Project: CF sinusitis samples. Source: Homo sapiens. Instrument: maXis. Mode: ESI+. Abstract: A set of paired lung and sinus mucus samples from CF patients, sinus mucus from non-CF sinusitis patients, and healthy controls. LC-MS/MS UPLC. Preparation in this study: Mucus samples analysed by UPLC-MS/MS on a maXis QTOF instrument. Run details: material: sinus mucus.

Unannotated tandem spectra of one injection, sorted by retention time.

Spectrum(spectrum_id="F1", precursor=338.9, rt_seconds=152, data=[(130.1, 50), (159.9, 48), (201.0, 100), (203.9, 57), (204.4, 58), (209.4, 58), (215.9, 58), (233.9, 85), (241.9, 63), (242.9, 56), (243.4, 58), (244.9, 67), (251.9, 57), (255.9, 57), (260.9, 62), (265.9, 50), (267.9, 50), (268.9, 67), (269.9, 49), (270.9, 49), (272.9, 49), (276.9, 82), (279.9, 65), (280.9, 60), (284.9, 50), (290.9, 52), (291.9, 98), (298.9, 56), (302.9, 62), (302.9, 77), (310.4, 62), (311.2, 51), (320.9, 56), (320.9, 54), (323.9, 50), (339.2, 50)])

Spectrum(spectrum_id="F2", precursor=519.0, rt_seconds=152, data=[(169.0, 44), (311.8, 35), (321.5, 43), (369.8, 42), (370.9, 45), (371.3, 41), (375.9, 44), (384.9, 40), (386.5, 37), (395.5, 39), (404.8, 59), (413.8, 43), (415.8, 35), (416.8, 37), (430.4, 44), (433.5, 54), (434.5, 41), (443.0, 57), (451.5, 82), (451.8, 50), (456.8, 42), (457.8, 38), (461.8, 42), (466.8, 53), (468.8, 54), (472.8, 42), (475.8, 41), (480.9, 39), (489.3, 36), (498.5, 68), (499.0, 46), (500.1, 37), (507.5, 100), (507.5, 46), (508.0, 54), (519.3, 36)])

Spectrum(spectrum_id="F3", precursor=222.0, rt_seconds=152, data=[(98.0, 15), (98.0, 15), (101.9, 16), (107.9, 13), (114.0, 18), (116.9, 38), (118.9, 13), (122.0, 21), (122.9, 19), (134.9, 100), (136.9, 15), (141.0, 16), (143.0, 14), (153.0, 24), (155.0, 14), (159.0, 14), (162.9, 15), (164.0, 20), (165.9, 19), (168.9, 16), (169.9, 18), (170.1, 19), (171.0, 67), (173.0, 13), (173.0, 19), (173.2, 11), (176.9, 14), (177.0, 19), (180.9, 14), (182.9, 16), (186.9, 18), (190.9, 16), (191.9, 18), (209.4, 23), (212.9, 18), (221.9, 14)])

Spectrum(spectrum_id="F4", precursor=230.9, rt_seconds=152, data=[(96.9, 47), (103.0, 44), (117.0, 57), (120.0, 48), (126.9, 69), (134.9, 44), (134.9, 100), (147.4, 55), (150.9, 63), (152.9, 55), (155.9, 55), (156.4, 47), (157.9, 63), (159.0, 64), (160.9, 45), (164.9, 55), (168.9, 77), (172.9, 56), (177.6, 47), (179.9, 52), (180.9, 43), (182.0, 50), (183.0, 42), (185.0, 52), (193.4, 52), (194.9, 51), (196.9, 41), (198.9, 42), (199.4, 49), (200.9, 68), (201.4, 50), (204.9, 41), (205.9, 58), (212.9, 46), (214.9, 47), (230.9, 49)])

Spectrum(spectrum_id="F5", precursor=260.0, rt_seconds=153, data=[(101.9, 26), (107.0, 27), (116.0, 29), (130.0, 25), (134.0, 80), (134.5, 29), (143.0, 39), (144.0, 25), (154.4, 28), (156.4, 29), (173.0, 26), (174.0, 25), (174.9, 30), (177.9, 38), (183.4, 27), (185.9, 33), (186.1, 30), (191.9, 26), (194.0, 33), (200.9, 65), (211.0, 25), (212.9, 39), (213.9, 30), (214.4, 28), (218.9, 41), (230.9, 40), (233.9, 29), (234.9, 26), (235.9, 27), (236.9, 100), (237.9, 26), (238.9, 28), (239.9, 26), (253.0, 71), (255.0, 39), (256.4, 26)])

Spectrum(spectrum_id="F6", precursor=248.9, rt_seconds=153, data=[(97.6, 68), (126.4, 58), (127.4, 61), (134.9, 81), (136.9, 56), (139.4, 50), (145.9, 69), (156.1, 50), (156.1, 42), (162.9, 38), (164.0, 63), (164.9, 57), (167.9, 35), (169.9, 39), (170.4, 65), (177.0, 73), (177.4, 58), (177.9, 63), (181.0, 100), (182.9, 65), (182.9, 87), (185.9, 56), (188.9, 48), (188.9, 50), (192.9, 49), (194.9, 73), (201.9, 56), (203.9, 42), (212.9, 42), (213.0, 51), (226.9, 36), (232.9, 69), (240.2, 36), (241.9, 59), (242.9, 65), (248.9, 59)])

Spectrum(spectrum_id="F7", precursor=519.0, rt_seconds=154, data=[(320.5, 36), (324.9, 37), (370.9, 24), (386.5, 26), (386.9, 49), (390.2, 25), (393.9, 46), (395.5, 46), (401.8, 24), (404.5, 44), (404.9, 26), (408.8, 33), (408.9, 33), (412.0, 49), (412.4, 31), (418.8, 35), (422.9, 33), (424.8, 35), (425.8, 35), (425.8, 35), (426.8, 39), (438.8, 28), (443.8, 27), (447.9, 38), (451.5, 37), (458.8, 28), (465.8, 50), (471.9, 36), (478.8, 27), (480.5, 35), (494.8, 39), (497.8, 33), (498.5, 100), (507.5, 58), (508.0, 41), (519.3, 26)])

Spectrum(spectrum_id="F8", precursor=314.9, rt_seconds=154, data=[(109.1, 55), (125.1, 43), (170.9, 51), (175.0, 43), (178.9, 52), (193.0, 52), (194.9, 43), (196.9, 52), (212.9, 59), (214.9, 42), (214.9, 53), (221.9, 53), (225.9, 46), (231.9, 47), (232.4, 49), (232.9, 47), (234.4, 53), (237.9, 56), (238.9, 44), (239.9, 46), (254.9, 50), (255.9, 46), (260.9, 87), (261.4, 60), (263.4, 51), (266.9, 44), (269.9, 54), (272.9, 43), (276.9, 44), (287.9, 43), (288.9, 43), (291.9, 100), (294.9, 76), (298.4, 44), (308.9, 43), (314.9, 96)])

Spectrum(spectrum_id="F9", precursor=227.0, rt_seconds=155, data=[(98.0, 48), (106.5, 51), (116.0, 41), (116.9, 40), (117.0, 47), (121.0, 42), (124.0, 37), (131.0, 37), (134.9, 52), (137.9, 38), (139.0, 35), (141.0, 36), (144.0, 45), (145.9, 65), (147.0, 43), (147.9, 37), (153.0, 42), (156.4, 53), (164.9, 46), (165.0, 50), (170.9, 39), (174.4, 43), (174.9, 45), (175.0, 45), (177.3, 35), (179.9, 37), (182.9, 44), (183.9, 43), (186.9, 43), (188.0, 35), (191.9, 57), (194.0, 50), (195.0, 53), (195.9, 48), (200.9, 100), (205.9, 36)])

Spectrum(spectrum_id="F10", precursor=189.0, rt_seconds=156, data=[(78.6, 6), (107.0, 34), (116.9, 48), (117.9, 58), (118.9, 36), (119.0, 55), (121.1, 57), (122.9, 50), (127.0, 58), (132.1, 46), (132.5, 54), (134.1, 100), (134.9, 48), (139.0, 35), (141.0, 55), (149.0, 29), (150.9, 59), (159.0, 50), (162.0, 64), (168.9, 56), (171.0, 34), (176.9, 49), (177.0, 91), (178.9, 52), (180.9, 50)])

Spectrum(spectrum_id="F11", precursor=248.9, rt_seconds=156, data=[(99.0, 21), (128.4, 25), (134.9, 30), (140.9, 52), (147.0, 25), (153.0, 28), (155.5, 35), (156.4, 25), (162.9, 38), (164.9, 33), (177.9, 33), (178.9, 27), (180.9, 25), (182.9, 35), (187.9, 25), (188.9, 32), (191.9, 100), (193.0, 33), (194.9, 33), (194.9, 21), (196.9, 45), (199.9, 22), (200.9, 36), (201.0, 29), (201.4, 41), (203.4, 22), (205.9, 27), (212.9, 34), (213.9, 28), (218.9, 23), (230.9, 24), (234.9, 25), (236.9, 28), (237.0, 23), (241.9, 37), (248.8, 21)])

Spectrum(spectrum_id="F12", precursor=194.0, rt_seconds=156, data=[(115.0, 30), (116.9, 63), (117.4, 22), (121.3, 4), (123.0, 35), (127.9, 38), (134.9, 100), (137.0, 13), (137.0, 32), (138.1, 29), (141.0, 56), (141.1, 28), (148.0, 41), (149.1, 34), (150.9, 31), (153.0, 81), (153.6, 12), (159.0, 82), (168.9, 14), (175.0, 39), (177.0, 25), (188.9, 32), (191.9, 43)])

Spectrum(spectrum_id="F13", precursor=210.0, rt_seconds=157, data=[(98.0, 66), (105.0, 17), (107.0, 35), (115.1, 22), (116.0, 46), (116.5, 17), (116.9, 16), (118.9, 19), (119.9, 16), (122.9, 42), (125.0, 100), (125.9, 17), (130.9, 17), (134.0, 67), (134.5, 20), (134.9, 42), (139.0, 16), (141.0, 68), (143.0, 50), (143.5, 21), (146.0, 18), (148.9, 17), (151.0, 32), (153.0, 18), (155.0, 20), (158.0, 21), (159.0, 80), (161.0, 17), (163.9, 19), (164.0, 16), (167.0, 18), (169.0, 18), (170.9, 18), (177.0, 72), (194.9, 17), (204.9, 19)])

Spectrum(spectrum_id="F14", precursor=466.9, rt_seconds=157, data=[(225.0, 45), (265.9, 62), (274.9, 44), (282.2, 42), (285.9, 48), (291.9, 46), (293.9, 48), (294.9, 44), (299.0, 48), (310.9, 96), (311.8, 41), (313.9, 50), (314.9, 50), (318.9, 41), (319.9, 42), (328.4, 54), (332.9, 48), (334.9, 75), (340.9, 42), (341.2, 44), (346.8, 45), (352.9, 70), (353.1, 46), (355.9, 44), (357.8, 47), (358.2, 55), (362.3, 45), (368.8, 55), (370.9, 100), (372.9, 61), (379.4, 50), (380.9, 56), (382.9, 45), (386.9, 68), (386.9, 44), (388.9, 48)])

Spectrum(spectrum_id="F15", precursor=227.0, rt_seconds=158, data=[(89.9, 50), (100.9, 43), (102.0, 54), (105.0, 47), (116.9, 50), (121.0, 43), (122.9, 43), (125.0, 41), (126.9, 40), (127.0, 47), (134.9, 86), (142.0, 37), (146.9, 39), (147.4, 45), (147.9, 49), (151.9, 42), (153.0, 40), (157.0, 92), (158.0, 40), (159.0, 43), (160.0, 35), (160.9, 40), (164.9, 81), (169.4, 50), (173.9, 38), (181.0, 54), (182.9, 85), (183.9, 37), (184.4, 44), (186.0, 45), (191.9, 87), (193.0, 40), (195.0, 44), (196.9, 38), (197.9, 50), (200.9, 100)])

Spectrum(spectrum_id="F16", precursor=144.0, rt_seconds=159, data=[(91.0, 37), (98.0, 91), (101.9, 40), (103.1, 34), (104.9, 27), (106.0, 26), (107.4, 24), (111.0, 40), (116.9, 71), (117.0, 48), (120.9, 46), (122.0, 39), (122.9, 30), (125.0, 49), (126.0, 38), (134.0, 75), (134.6, 12), (134.9, 100), (135.0, 46), (136.9, 33), (139.0, 30), (143.8, 7)])

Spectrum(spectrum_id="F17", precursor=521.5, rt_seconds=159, data=[(321.5, 46), (354.9, 50), (367.5, 66), (368.5, 40), (379.3, 41), (395.5, 39), (396.0, 41), (403.9, 51), (404.5, 53), (408.8, 41), (411.5, 44), (416.5, 56), (419.0, 40), (419.3, 55), (419.8, 47), (422.9, 43), (424.5, 72), (424.9, 61), (429.8, 44), (431.8, 51), (435.2, 53), (442.3, 50), (442.5, 65), (442.9, 41), (446.8, 54), (450.8, 40), (451.5, 100), (462.9, 47), (466.0, 48), (480.5, 83), (481.5, 51), (498.5, 90), (499.0, 48), (504.8, 42), (507.5, 66), (521.3, 44)])

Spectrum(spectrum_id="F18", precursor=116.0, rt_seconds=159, data=[(57.9, 100)])

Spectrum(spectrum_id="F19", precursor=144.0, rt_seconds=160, data=[(98.0, 46), (98.7, 19), (101.0, 60), (105.0, 46), (107.0, 100), (116.0, 52), (116.0, 40), (116.9, 50), (120.9, 52), (125.0, 47), (134.0, 58), (134.9, 100), (139.0, 45), (144.0, 54)])

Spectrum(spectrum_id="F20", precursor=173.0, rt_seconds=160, data=[(84.8, 7), (91.0, 11), (92.3, 10), (98.0, 19), (107.0, 23), (110.0, 14), (116.0, 10), (116.6, 13), (116.9, 33), (118.4, 9), (124.9, 10), (125.0, 17), (125.5, 9), (127.0, 14), (130.1, 7), (131.0, 25), (132.0, 14), (134.0, 12), (134.5, 11), (134.9, 52), (136.9, 14), (137.0, 11), (139.0, 39), (143.0, 26), (144.0, 18), (146.2, 7), (151.9, 13), (153.0, 9), (155.0, 20), (156.7, 7), (157.0, 100), (162.2, 8), (164.0, 19), (165.0, 12), (171.0, 9), (173.0, 10)])

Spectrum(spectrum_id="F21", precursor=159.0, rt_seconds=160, data=[(98.0, 42), (99.0, 34), (101.0, 22), (102.0, 35), (107.2, 8), (116.9, 38), (120.9, 20), (123.0, 25), (124.9, 27), (125.0, 40), (125.5, 37), (134.0, 34), (134.9, 100), (143.5, 42), (144.0, 29), (153.0, 33), (154.9, 23), (156.0, 27)])

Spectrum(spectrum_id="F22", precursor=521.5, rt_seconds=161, data=[(171.0, 34), (200.0, 30), (312.4, 37), (348.5, 38), (386.5, 29), (390.1, 59), (395.5, 33), (406.9, 33), (412.8, 34), (413.5, 34), (421.9, 30), (423.1, 36), (423.8, 40), (424.5, 65), (428.9, 34), (429.9, 40), (433.5, 35), (436.9, 26), (442.5, 64), (445.7, 38), (447.5, 33), (448.1, 34), (449.3, 37), (451.5, 69), (457.3, 29), (457.8, 37), (474.1, 38), (479.2, 34), (487.8, 30), (489.5, 28), (494.7, 27), (495.8, 37), (498.5, 37), (502.3, 32), (507.5, 100), (514.5, 32)])

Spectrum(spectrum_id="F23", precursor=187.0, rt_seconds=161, data=[(98.0, 47), (99.0, 34), (105.0, 36), (105.9, 43), (107.0, 37), (107.5, 51), (108.0, 36), (116.0, 44), (116.0, 41), (116.5, 43), (118.9, 43), (119.9, 36), (121.0, 49), (122.9, 35), (125.0, 84), (125.1, 42), (125.5, 51), (126.0, 80), (128.0, 59), (135.0, 88), (135.5, 41), (137.0, 48), (138.5, 35), (139.5, 35), (141.0, 100), (142.0, 41), (143.0, 45), (144.9, 44), (146.0, 43), (147.0, 45), (156.0, 36), (158.0, 43), (159.0, 47), (163.0, 47), (163.9, 44), (169.9, 36)])

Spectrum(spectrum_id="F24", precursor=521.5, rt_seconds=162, data=[(311.2, 30), (368.5, 38), (369.5, 30), (370.9, 39), (379.8, 30), (386.5, 33), (395.5, 88), (395.9, 34), (396.8, 31), (396.8, 34), (407.8, 32), (414.0, 32), (422.5, 49), (424.5, 100), (427.9, 32), (428.9, 40), (437.3, 32), (442.5, 51), (443.0, 34), (445.9, 35), (448.4, 39), (448.9, 36), (451.5, 35), (455.8, 34), (460.5, 38), (463.5, 36), (466.8, 40), (475.8, 32), (488.3, 40), (489.5, 49), (498.5, 32), (499.0, 32), (499.5, 31), (499.6, 37), (507.5, 31), (507.5, 40)])

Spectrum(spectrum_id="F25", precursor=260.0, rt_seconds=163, data=[(104.9, 27), (116.0, 22), (121.0, 20), (131.0, 18), (134.0, 100), (134.5, 24), (134.9, 21), (139.0, 22), (143.0, 45), (144.0, 25), (147.0, 21), (166.0, 20), (170.0, 23), (173.0, 25), (174.9, 23), (175.5, 21), (184.0, 23), (194.9, 22), (196.9, 20), (200.9, 54), (204.9, 24), (210.9, 24), (212.9, 37), (218.9, 33), (229.4, 28), (232.9, 19), (233.0, 21), (234.9, 22), (236.9, 52), (237.9, 25), (238.9, 20), (239.6, 20), (247.4, 19), (252.9, 37), (255.0, 40), (256.9, 23)])

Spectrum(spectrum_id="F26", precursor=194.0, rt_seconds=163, data=[(101.0, 27), (105.0, 30), (109.0, 30), (116.9, 100), (127.9, 38), (141.0, 26), (142.0, 31), (148.9, 38), (151.2, 14), (156.0, 34), (156.9, 30), (157.0, 25), (164.7, 8), (165.0, 4), (165.1, 16), (168.9, 32), (173.9, 35)])

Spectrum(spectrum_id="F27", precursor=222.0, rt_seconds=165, data=[(98.0, 14), (98.0, 13), (101.0, 22), (103.9, 16), (116.9, 17), (118.9, 16), (132.9, 13), (134.9, 100), (136.9, 14), (143.5, 13), (147.0, 22), (153.0, 49), (153.9, 20), (159.0, 13), (161.0, 29), (161.4, 17), (162.9, 20), (165.0, 23), (168.1, 16), (172.0, 17), (176.0, 18), (177.0, 34), (177.9, 22), (178.5, 18), (178.9, 18), (187.9, 14), (194.0, 16), (194.4, 19), (195.0, 13), (199.9, 17), (201.0, 16), (203.9, 18), (206.0, 20), (208.5, 15), (211.1, 13), (217.4, 13)])

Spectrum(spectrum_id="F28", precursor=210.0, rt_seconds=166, data=[(89.0, 77), (98.0, 18), (103.0, 18), (107.0, 22), (116.0, 44), (116.9, 26), (118.9, 19), (123.0, 100), (125.0, 29), (127.9, 18), (128.1, 17), (133.0, 17), (134.0, 96), (134.5, 17), (138.9, 15), (139.0, 16), (140.9, 21), (141.0, 40), (143.0, 36), (144.0, 18), (148.9, 19), (151.0, 23), (155.5, 19), (159.0, 70), (160.0, 17), (160.9, 16), (164.5, 19), (164.5, 21), (169.0, 23), (171.0, 21), (173.0, 23), (175.0, 19), (177.0, 16), (187.0, 17), (195.0, 17), (197.9, 17)])

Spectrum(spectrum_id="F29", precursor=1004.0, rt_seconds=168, data=[(64.8, 10), (303.4, 5), (332.9, 7), (366.2, 8), (371.0, 18), (519.0, 9), (579.7, 21), (583.9, 10), (716.6, 6), (767.7, 15), (830.2, 15), (838.6, 22), (840.7, 9), (865.9, 17), (883.9, 30), (932.4, 17), (944.0, 100), (944.1, 10), (944.1, 16), (945.0, 34), (946.0, 20), (947.0, 12), (948.3, 5), (949.3, 8), (974.5, 28)])

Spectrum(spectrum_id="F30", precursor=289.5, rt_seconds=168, data=[(100.0, 47), (118.0, 76), (129.1, 42), (155.0, 100), (162.0, 42), (172.9, 53), (175.9, 47), (201.0, 46), (202.9, 50), (205.0, 50), (210.9, 45), (220.9, 48), (223.9, 44), (228.0, 49), (229.0, 45), (229.9, 54), (230.9, 53), (232.9, 63), (233.0, 44), (234.0, 53), (236.0, 44), (238.9, 44), (240.9, 62), (246.9, 56), (246.9, 42), (253.4, 47), (253.9, 48), (260.9, 62), (263.9, 44), (268.4, 42), (269.9, 53), (270.2, 46), (270.9, 49), (272.9, 47), (285.0, 51), (287.2, 44)])

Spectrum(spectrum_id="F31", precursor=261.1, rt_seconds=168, data=[(89.0, 33), (107.0, 27), (108.0, 27), (116.5, 32), (125.0, 26), (125.5, 34), (134.0, 59), (135.0, 28), (141.0, 25), (143.0, 28), (146.9, 28), (148.0, 30), (166.9, 27), (168.9, 25), (171.1, 25), (184.0, 25), (186.9, 24), (194.4, 25), (199.4, 32), (200.9, 32), (201.9, 28), (203.9, 25), (210.1, 25), (216.9, 29), (217.9, 23), (218.9, 69), (220.9, 27), (220.9, 49), (221.9, 23), (227.9, 26), (231.9, 31), (236.9, 100), (239.9, 29), (248.9, 25), (255.0, 39), (257.0, 25)])

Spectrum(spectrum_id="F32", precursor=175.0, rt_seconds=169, data=[(54.4, 8), (91.0, 5), (99.0, 7), (102.0, 18), (110.0, 23), (116.9, 55), (120.9, 69), (121.0, 26), (122.9, 49), (125.0, 10), (129.5, 27), (132.9, 25), (134.0, 26), (134.9, 44), (135.4, 11), (136.2, 13), (136.4, 5), (136.9, 23), (139.0, 29), (139.9, 21), (141.0, 94), (143.0, 21), (151.0, 21), (157.0, 100), (158.0, 27), (159.0, 55), (159.3, 21), (160.9, 24), (164.0, 25), (171.0, 24), (175.0, 47)])

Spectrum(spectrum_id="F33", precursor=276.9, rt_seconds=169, data=[(98.0, 34), (102.0, 59), (116.9, 34), (134.9, 100), (143.0, 27), (149.0, 30), (153.0, 69), (162.9, 31), (162.9, 28), (165.9, 27), (167.0, 29), (175.9, 27), (176.9, 32), (181.0, 45), (185.9, 26), (186.9, 46), (191.9, 30), (193.9, 62), (200.9, 27), (200.9, 54), (203.9, 33), (212.9, 38), (213.9, 28), (214.9, 29), (216.9, 31), (222.4, 30), (223.4, 34), (228.9, 34), (231.9, 28), (234.0, 36), (237.9, 29), (240.9, 39), (253.0, 35), (253.9, 31), (260.0, 34), (272.0, 32)])

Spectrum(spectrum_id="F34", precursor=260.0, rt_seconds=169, data=[(116.0, 52), (121.0, 25), (125.0, 25), (134.0, 30), (135.0, 22), (138.0, 25), (143.0, 42), (146.0, 31), (147.4, 23), (164.0, 23), (176.9, 23), (180.9, 24), (182.9, 23), (196.9, 22), (198.9, 23), (200.9, 59), (201.9, 25), (203.9, 23), (208.9, 20), (209.9, 33), (212.9, 26), (216.9, 20), (218.9, 41), (219.9, 25), (220.9, 26), (223.4, 20), (226.3, 28), (230.9, 34), (232.9, 25), (234.9, 23), (236.4, 24), (236.9, 100), (238.9, 33), (254.9, 23), (255.0, 33), (256.0, 32)])

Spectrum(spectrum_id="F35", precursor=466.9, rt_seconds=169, data=[(185.1, 20), (228.1, 20), (244.9, 27), (256.9, 17), (269.1, 17), (274.9, 40), (275.9, 18), (290.9, 19), (296.2, 19), (302.9, 19), (313.6, 23), (316.9, 29), (317.9, 27), (318.9, 24), (330.9, 19), (334.9, 33), (339.9, 19), (341.2, 23), (348.1, 22), (349.2, 19), (350.3, 18), (351.9, 21), (352.9, 29), (356.8, 20), (358.8, 18), (369.9, 25), (370.9, 100), (372.9, 20), (373.3, 23), (379.8, 20), (386.2, 25), (386.9, 30), (393.3, 20), (394.8, 25), (430.8, 19), (432.2, 25)])

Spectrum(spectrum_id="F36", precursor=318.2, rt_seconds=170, data=[(98.0, 32), (110.1, 76), (116.1, 28), (117.1, 30), (129.1, 48), (134.1, 29), (147.1, 55), (153.6, 34), (161.1, 26), (166.1, 44), (167.0, 27), (196.1, 26), (203.1, 31), (213.1, 41), (218.9, 31), (222.9, 28), (223.1, 50), (223.6, 33), (224.9, 30), (227.1, 33), (231.0, 27), (237.1, 53), (240.1, 45), (258.1, 100), (258.9, 26), (266.6, 29), (269.9, 35), (270.9, 33), (272.4, 28), (273.6, 35), (279.4, 26), (279.9, 35), (288.6, 28), (289.9, 31), (295.0, 27), (307.4, 34)])

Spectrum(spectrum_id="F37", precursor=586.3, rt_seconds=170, data=[(129.1, 33), (147.1, 30), (185.2, 51), (185.2, 35), (213.2, 36), (300.2, 52), (301.2, 30), (351.8, 40), (383.1, 31), (388.2, 36), (399.9, 28), (424.8, 30), (436.7, 73), (437.3, 59), (440.2, 33), (446.9, 27), (447.8, 30), (447.9, 28), (453.3, 29), (457.3, 38), (478.8, 27), (480.3, 77), (480.8, 31), (481.8, 71), (484.8, 30), (486.8, 31), (492.9, 33), (504.8, 27), (510.8, 35), (515.8, 33), (516.8, 30), (533.8, 36), (540.4, 41), (574.2, 30), (586.3, 100), (586.4, 29)])

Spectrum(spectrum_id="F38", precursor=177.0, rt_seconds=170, data=[(102.0, 30), (104.0, 25), (118.9, 12), (119.0, 20), (121.0, 26), (122.0, 37), (122.9, 57), (123.1, 10), (123.9, 22), (125.9, 37), (128.9, 26), (134.9, 86), (135.9, 12), (137.0, 28), (138.9, 9), (139.0, 40), (140.0, 31), (141.0, 63), (150.9, 20), (151.1, 8), (153.0, 24), (155.0, 44), (155.5, 19), (156.0, 14), (157.0, 61), (158.0, 25), (158.5, 9), (158.9, 20), (159.0, 100), (159.0, 10), (160.5, 14), (166.0, 18), (169.0, 23), (175.0, 42), (177.0, 92), (177.0, 26)])

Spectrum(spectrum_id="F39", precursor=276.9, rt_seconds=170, data=[(102.0, 38), (116.9, 89), (133.9, 38), (134.9, 100), (138.0, 37), (150.0, 44), (158.9, 41), (162.9, 35), (167.9, 44), (171.0, 84), (179.0, 55), (180.9, 82), (183.9, 44), (187.9, 38), (189.0, 38), (191.9, 45), (192.9, 46), (195.0, 40), (198.9, 37), (200.9, 37), (203.9, 38), (208.4, 49), (208.9, 44), (210.9, 46), (212.9, 39), (216.9, 35), (218.9, 39), (221.0, 44), (224.9, 37), (232.9, 49), (235.9, 38), (236.9, 39), (236.9, 35), (247.9, 47), (253.0, 39), (253.9, 37)])

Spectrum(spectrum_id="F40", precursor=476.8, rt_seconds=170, data=[(130.1, 50), (138.1, 63), (147.1, 55), (237.1, 79), (242.9, 49), (265.1, 46), (310.4, 74), (321.7, 58), (323.4, 50), (328.8, 46), (342.4, 66), (350.2, 53), (351.8, 62), (352.2, 52), (361.9, 46), (363.6, 55), (367.5, 49), (370.9, 56), (377.9, 58), (385.8, 62), (388.9, 48), (392.8, 74), (393.0, 57), (397.3, 61), (397.9, 50), (398.8, 46), (399.9, 52), (411.8, 46), (414.3, 81), (417.8, 49), (422.8, 54), (427.2, 100), (443.8, 46), (447.8, 46), (454.0, 51), (476.8, 50)])
